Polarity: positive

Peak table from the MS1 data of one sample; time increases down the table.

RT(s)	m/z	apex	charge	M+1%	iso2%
3	232.927	5.5e3	-	-	-
3	194.154	5.2e3	-	-	-
4	241.979	3.4e3	-	-	-
5	236.999	3.9e3	-	-	-
6	273.955	1.3e4	-	-	-
6	232.930	5.6e3	-	-	-
6	126.994	3.9e3	-	-	-
9	273.958	1.3e4	-	-	-
9	220.169	3.9e3	-	-	-
9	231.907	4.9e3	-	-	-
10	273.955	1.3e4	-	-	-
12	214.921	2.9e4	1	5	-
12	236.999	3.6e3	-	-	-
13	146.976	3.3e3	-	-	-
13	232.930	5.6e3	-	-	-
15	218.151	1.4e4	1	15	-
15	184.004	5.5e3	-	-	-
15	129.979	3.8e3	-	-	-
16	322.142	8.6e3	-	-	-
16	299.116	5.9e3	-	-	-
16	297.117	2.8e4	-	-	-
16	305.151	2.5e4	1	11	-
16	139.988	2.3e4	-	-	-
16	259.143	1.8e4	-	-	-
16	301.115	1.2e4	-	-	-
16	303.114	9.7e3	-	-	-
16	261.140	6.2e3	-	-	-
16	98.961	5.7e3	-	-	-
16	296.122	4.9e3	-	-	-
16	263.131	3.4e3	-	-	-
16	293.121	1.0e4	-	-	-
16	271.916	4.1e3	-	-	-
16	232.930	5.2e3	-	-	-
16	271.920	4.0e3	-	-	-
17	185.023	6.5e3	-	-	-
17	146.165	2.5e4	1	8	-
18	215.224	3.4e4	1	11	-
18	307.152	9.8e3	1	16	-
18	274.968	6.4e3	-	-	-
18	187.057	2.6e4	1	16	14
18	273.955	1.7e4	-	-	-
18	126.997	7.9e3	-	-	-
18	168.026	6.6e3	-	-	-
18	145.007	6.2e3	-	-	-
18	275.987	6.1e3	-	-	-
18	186.036	5.0e3	-	-	-
18	177.571	3.4e3	-	-	-
18	230.889	3.4e3	-	-	-
18	239.969	3.3e4	-	-	-
18	257.979	3.0e4	-	-	-
18	82.014	2.9e4	-	-	-
18	198.941	2.9e4	1	16	-
18	301.039	2.1e4	1	34	-
18	255.942	2.0e4	-	-	-
18	169.046	2.0e4	-	-	-
18	262.010	1.5e4	-	-	-
18	146.031	1.5e4	-	-	-
18	216.953	1.1e4	-	-	-
18	323.094	8.1e3	1	29	-
18	341.103	7.2e3	-	-	-
18	168.566	7.2e3	-	-	-
18	245.000	7.1e3	-	-	-
18	300.079	7.0e3	-	-	-
18	200.974	7.0e3	-	-	-
18	73.531	6.1e3	-	-	-
18	159.560	4.9e3	-	-	-
18	195.994	4.5e3	-	-	-
18	239.035	4.1e3	-	-	-
18	83.014	3.8e3	-	-	-
18	178.120	3.6e3	-	-	-
19	171.150	2.8e4	1	7	-
19	147.113	3.3e4	-	-	-
19	84.080	1.5e4	-	-	-
19	191.077	2.6e4	-	-	-
19	420.972	2.3e4	-	-	-
19	236.907	1.7e4	-	-	-
20	374.976	3.0e4	-	-	-
20	343.029	2.5e4	-	-	-
20	578.943	1.9e4	-	-	-
20	456.846	1.5e4	-	-	-
20	322.869	1.5e4	-	-	-
20	510.954	1.5e4	-	-	-
20	440.871	1.1e4	-	-	-
20	562.967	1.0e4	-	-	-
20	540.809	8.9e3	-	-	-
20	338.846	8.1e3	-	-	-
20	608.800	6.9e3	-	-	-
20	388.861	6.5e3	-	-	-
20	361.002	5.5e3	-	-	-
20	646.929	5.3e3	-	-	-
20	158.965	5.1e3	-	-	-
20	592.823	5.0e3	-	-	-
20	327.055	4.4e3	-	-	-
20	200.042	3.9e3	-	-	-
20	464.871	3.7e3	-	-	-
20	578.778	3.1e4	-	-	-
20	342.862	3.1e4	-	-	-
20	358.837	3.0e4	-	-	-
20	646.763	2.9e4	-	-	-
20	630.794	2.8e4	-	-	-
20	512.788	2.5e4	-	-	-
20	526.765	2.4e4	-	-	-
20	292.849	2.2e4	-	-	-
20	124.922	2.0e4	-	-	-
20	428.824	2.0e4	-	-	-
20	714.753	1.9e4	-	-	-
20	480.840	1.8e4	-	-	-
20	698.780	1.6e4	-	-	-
20	662.739	1.6e4	-	-	-
20	614.816	1.5e4	-	-	-
20	730.728	1.5e4	-	-	-
20	564.803	1.1e4	-	-	-
20	192.911	1.1e4	-	-	-
20	326.889	1.1e4	-	-	-
20	444.798	1.0e4	-	-	-
20	387.009	1.0e4	-	-	-
20	580.776	9.4e3	-	-	-
20	530.854	9.3e3	-	-	-
20	526.931	9.1e3	-	-	-
20	528.762	9.1e3	-	-	-
20	814.692	8.6e3	-	-	-
20	682.805	7.9e3	-	-	-
20	360.836	7.7e3	-	-	-
20	732.726	6.9e3	-	-	-
20	376.975	5.7e3	-	-	-
20	396.877	4.4e3	-	-	-
20	151.951	1.6e4	-	-	-
20	323.886	4.5e3	-	-	-
20	197.101	3.5e3	-	-	-
21	212.853	2.6e4	-	-	-
21	196.878	2.1e4	-	-	-
21	213.075	1.1e4	-	-	-
21	291.976	6.1e3	-	-	-
21	214.852	4.9e3	-	-	-
21	156.887	3.7e3	-	-	-
21	280.095	3.1e4	-	-	-
21	203.932	1.8e4	-	-	-
21	162.954	9.6e3	-	-	-
21	180.904	7.7e3	-	-	-
21	332.959	3.0e4	-	-	-
21	185.959	2.4e4	-	-	-
21	399.146	2.4e4	1	18	-
21	495.934	2.2e4	-	-	-
21	156.077	1.9e4	-	-	-
21	169.986	1.7e4	-	-	-
21	369.029	1.7e4	-	-	-
21	158.092	1.6e4	-	-	-
21	110.071	1.4e4	-	-	-
21	194.141	1.4e4	-	-	-
21	479.957	1.3e4	-	-	-
21	385.003	1.1e4	-	-	-
21	137.071	8.2e3	-	-	-
21	353.055	7.4e3	-	-	-
21	321.894	7.2e3	-	-	-
21	468.891	7.0e3	-	-	-
21	189.134	6.6e3	-	-	-
21	305.920	6.1e3	-	-	-
21	614.984	3.8e3	-	-	-
21	452.921	3.7e3	-	-	-
21	334.958	3.5e3	-	-	-
22	291.133	2.5e4	-	-	-
22	320.977	1.3e4	-	-	-
22	124.999	9.8e3	-	-	-
22	336.951	9.5e3	-	-	-
22	430.012	9.5e3	-	-	-
22	467.974	9.2e3	-	-	-
22	483.949	8.7e3	-	-	-
22	414.004	7.0e3	-	-	-
22	362.013	6.4e3	-	-	-
22	451.994	6.3e3	-	-	-
22	442.010	5.9e3	-	-	-
22	301.188	5.3e3	-	-	-
22	304.162	5.1e3	-	-	-
22	253.011	5.0e3	-	-	-
22	305.004	4.2e3	-	-	-
22	307.045	3.9e3	-	-	-
22	331.071	3.8e3	-	-	-
22	241.032	3.7e3	-	-	-
22	126.022	3.0e4	-	-	-
22	511.103	2.4e4	1	40	-
22	84.044	1.4e4	-	-	-
22	159.077	1.4e4	-	-	-
22	432.176	8.2e3	-	-	-
22	324.053	6.6e3	-	-	-
22	102.055	5.6e3	-	-	-
22	340.022	5.3e3	-	-	-
22	549.057	4.6e3	-	-	-
22	279.048	4.0e3	-	-	-
22	674.164	1.1e4	1	22	-
22	501.043	5.3e3	-	-	-
22	257.236	2.0e4	1	18	-
22	114.066	1.7e4	-	-	-
22	663.096	1.7e4	1	17	-
22	594.230	1.5e4	-	-	-
22	112.999	1.4e4	-	-	-
22	668.147	1.2e4	1	22	-
22	646.202	1.1e4	-	-	-
22	652.234	1.1e4	1	24	-
22	129.065	9.9e3	-	-	-
22	188.176	8.7e3	-	-	-
